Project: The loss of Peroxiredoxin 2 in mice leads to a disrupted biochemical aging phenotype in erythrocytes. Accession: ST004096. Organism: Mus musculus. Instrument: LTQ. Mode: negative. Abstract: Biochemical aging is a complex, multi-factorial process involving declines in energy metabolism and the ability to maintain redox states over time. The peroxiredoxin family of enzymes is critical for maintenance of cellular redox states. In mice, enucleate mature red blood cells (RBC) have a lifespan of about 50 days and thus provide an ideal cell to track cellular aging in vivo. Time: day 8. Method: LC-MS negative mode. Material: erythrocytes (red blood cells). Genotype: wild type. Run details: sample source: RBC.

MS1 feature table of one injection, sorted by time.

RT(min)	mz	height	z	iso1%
6.40	428.8	2.4e3	-	-
6.40	477.0	2.3e3	-	-
6.40	448.8	2.2e3	-	-
6.40	469.8	1.9e3	-	-
6.40	290.0	1.9e3	-	-
6.40	564.7	1.8e3	-	-
6.40	421.8	1.5e3	-	-
6.40	767.6	1.4e3	-	-
6.40	372.5	1.0e4	-	-
6.40	418.4	5.7e3	-	-
6.40	334.4	5.1e3	-	-
6.40	390.5	3.3e3	1	21
6.40	416.9	2.9e3	-	-
6.40	524.4	2.4e3	-	-
6.40	484.5	2.0e3	-	-
6.40	347.8	1.8e3	-	-
6.40	506.7	1.8e3	-	-
6.40	492.8	1.7e3	-	-
6.40	336.3	1.6e3	-	-
6.40	604.5	1.4e3	-	-
6.40	543.9	1.4e3	-	-
6.41	387.4	2.8e3	-	-
6.41	442.7	2.6e3	-	-
6.41	410.8	1.9e3	-	-
6.41	560.7	1.7e3	-	-
6.41	466.6	1.7e3	-	-
6.41	468.9	1.4e3	-	-
6.42	302.3	3.8e3	-	-
6.42	274.3	3.1e3	-	-
6.42	291.1	2.7e3	-	-
6.42	266.5	2.7e3	-	-
6.42	414.1	2.5e3	-	-
6.42	306.8	2.0e3	-	-
6.42	562.6	2.0e3	1	42
6.42	463.8	1.8e3	-	-
6.42	449.5	1.8e3	-	-
6.42	479.8	1.4e3	-	-
6.42	615.4	1.3e3	-	-
6.42	144.3	9.1e3	-	-
6.42	273.1	4.9e3	-	-
6.42	350.8	3.7e3	-	-
6.42	338.7	3.4e3	-	-
6.42	342.8	3.0e3	-	-
6.42	378.1	2.7e3	-	-
6.42	321.5	2.5e3	-	-
6.42	406.0	1.6e3	-	-
6.42	871.7	1.5e3	-	-
6.43	106.3	1.4e4	-	-
6.43	344.4	2.3e3	-	-
6.43	431.0	2.3e3	-	-
6.43	498.9	1.7e3	-	-
6.43	595.6	1.4e3	-	-
6.43	523.6	1.4e3	-	-
6.43	675.9	1.3e3	-	-
6.43	478.0	1.3e3	-	-
6.44	379.9	2.9e3	-	-
6.44	324.9	2.5e3	-	-
6.44	408.0	1.9e3	-	-
6.44	618.6	1.9e3	-	-
6.44	369.3	1.9e3	-	-
6.44	376.8	1.8e3	-	-
6.44	798.3	1.5e3	-	-
6.44	530.6	1.4e3	-	-
6.44	522.3	1.3e3	-	-
6.44	268.2	2.4e3	-	-
6.44	347.3	2.3e3	-	-
6.44	381.3	2.1e3	-	-
6.44	348.3	2.1e3	-	-
6.44	352.4	2.0e3	-	-
6.44	337.4	1.8e3	-	-
6.44	423.0	1.6e3	-	-
6.44	508.8	1.5e3	-	-
6.44	473.8	1.3e3	-	-
6.45	400.2	3.6e3	-	-
6.45	378.7	3.1e3	-	-
6.45	287.4	2.7e3	-	-
6.45	288.9	2.5e3	-	-
6.45	459.8	2.1e3	-	-
6.45	355.1	2.1e3	-	-
6.45	265.1	2.0e3	-	-
6.45	370.5	1.8e3	-	-
6.45	457.6	1.6e3	-	-
6.45	486.8	1.4e3	-	-
6.45	340.3	1.4e3	-	-
6.46	238.2	2.2e3	-	-
6.46	402.4	1.8e3	-	-
6.46	386.4	1.5e3	-	-
6.46	650.5	1.4e3	-	-
6.46	566.6	1.3e3	-	-
6.46	471.6	1.3e3	-	-
6.47	371.4	1.8e3	-	-
6.47	436.7	1.5e3	-	-
6.47	488.0	1.5e3	-	-
6.47	405.3	2.4e3	-	-
6.47	513.5	2.0e3	-	-
6.47	559.6	1.8e3	-	-
6.47	462.5	1.7e3	-	-
6.47	909.4	1.6e3	-	-
6.47	532.4	1.6e3	1	46
6.47	380.4	1.5e3	-	-
